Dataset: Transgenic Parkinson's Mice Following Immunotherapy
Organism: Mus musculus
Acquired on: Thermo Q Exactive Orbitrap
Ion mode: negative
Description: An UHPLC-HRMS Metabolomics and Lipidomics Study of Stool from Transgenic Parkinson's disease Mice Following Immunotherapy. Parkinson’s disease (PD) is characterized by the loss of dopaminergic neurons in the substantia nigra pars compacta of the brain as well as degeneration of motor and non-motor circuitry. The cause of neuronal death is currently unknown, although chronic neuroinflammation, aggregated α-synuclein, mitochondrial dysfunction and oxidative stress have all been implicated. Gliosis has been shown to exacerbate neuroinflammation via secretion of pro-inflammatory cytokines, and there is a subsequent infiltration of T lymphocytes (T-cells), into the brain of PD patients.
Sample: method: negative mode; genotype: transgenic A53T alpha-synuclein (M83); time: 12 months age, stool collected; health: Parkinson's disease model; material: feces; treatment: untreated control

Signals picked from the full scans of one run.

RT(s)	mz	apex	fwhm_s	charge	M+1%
408	384.857	2.7e4	6	-	-
408	248.936	1.4e4	7	-	-
408	385.006	2.5e4	3	-	-
408	521.021	1.9e4	3	-	-
408	988.794	1.5e4	25	-	-
409	450.929	1.7e4	15	-	-
409	546.910	1.3e4	7	-	-
409	385.018	2.4e4	3	-	-
409	1602.696	1.4e4	19	-	-
409	248.928	1.4e4	3	-	-
409	248.989	1.3e4	5	-	-
409	462.913	1.5e4	7	-	-
410	248.924	2.9e4	5	-	-
410	384.864	2.4e4	4	-	-
411	424.929	1.6e4	16	-	-
411	369.338	1.6e4	5	-	-
412	479.927	1.8e4	13	-	-
412	1072.770	1.4e4	13	-	-
412	281.249	1.3e4	11	-	-
412	502.966	2.3e4	25	-	-
412	574.453	1.6e4	4	-	-
413	616.463	5.7e4	5	1	33
413	248.974	6.5e4	8	-	-
413	1337.766	2.3e4	47	-	-
414	798.818	1.4e4	22	-	-
414	825.012	1.5e4	13	-	-
416	249.002	3.6e4	4	-	-
416	877.839	1.4e4	15	-	-
416	567.902	3.0e4	3	-	-
416	838.852	2.6e4	16	-	-
416	248.996	2.0e4	8	-	-
416	333.939	1.6e4	6	-	-
416	974.826	1.5e4	4	-	-
416	500.855	1.4e4	7	-	-
416	703.879	1.3e4	2	-	-
416	346.891	1.3e4	8	-	-
417	226.991	3.0e4	163	-	-
417	620.836	2.3e4	7	-	-
417	248.927	2.2e4	3	-	-
417	258.901	1.8e4	60	-	-
417	733.825	1.4e4	3	-	-
417	636.830	1.4e4	5	-	-
417	416.873	1.4e4	9	-	-
417	1258.746	1.6e4	26	-	-
418	273.828	5.3e4	20	-	-
418	384.852	2.2e4	5	-	-
418	385.012	3.4e4	13	-	-
418	429.860	1.9e4	13	-	-
418	520.780	1.8e4	14	-	-
418	1224.723	1.5e4	3	-	-
419	385.006	1.3e4	3	-	-
419	384.858	2.6e4	5	-	-
420	384.826	2.4e4	9	-	-
420	1608.711	2.3e4	26	-	-
420	249.014	1.6e4	7	-	-
420	248.993	1.5e4	5	-	-
420	531.871	1.3e4	6	-	-
420	248.936	1.6e4	4	-	-
420	672.836	1.3e4	7	-	-
421	353.841	4.3e4	16	-	-
421	248.925	3.6e4	14	-	-
421	463.843	1.5e4	13	-	-
421	714.509	2.2e4	5	-	-
421	597.820	1.3e4	12	-	-
422	450.929	1.3e4	9	-	-
422	376.069	1.3e4	3	-	-
423	1066.818	2.0e4	64	-	-
423	248.919	4.3e4	8	-	-
423	226.943	1.6e4	11	-	-
423	461.846	1.4e4	13	-	-
423	810.551	2.8e4	5	1	43
423	459.845	1.6e4	19	-	-
423	682.885	1.5e4	8	-	-
423	749.004	1.3e4	6	-	-
423	772.864	1.3e4	22	-	-
424	394.890	3.5e4	20	-	-
424	970.745	1.3e4	5	-	-
424	248.936	1.8e4	4	-	-
424	271.228	1.5e4	176	-	-
424	575.865	1.3e4	7	-	-
425	424.930	1.5e4	10	-	-
425	673.862	1.3e4	10	-	-
426	520.847	1.6e4	12	-	-
426	765.015	1.7e4	32	-	-
426	479.927	1.3e4	11	-	-
427	277.821	1.8e4	11	-	-
427	591.823	1.3e4	6	-	-
427	589.918	1.9e4	16	-	-
427	536.861	1.9e4	25	-	-
427	1078.790	1.6e4	24	-	-
427	630.479	1.5e4	3	-	-
427	502.966	1.5e4	3	-	-
428	731.055	3.6e4	16	-	-
428	773.041	3.4e4	49	-	-
428	681.081	5.0e4	14	1	31
428	647.120	3.7e4	12	-	-
428	756.096	3.4e4	16	-	-
428	952.773	4.2e4	20	-	-
428	787.056	3.6e4	20	1	38
428	644.129	3.3e4	11	-	-
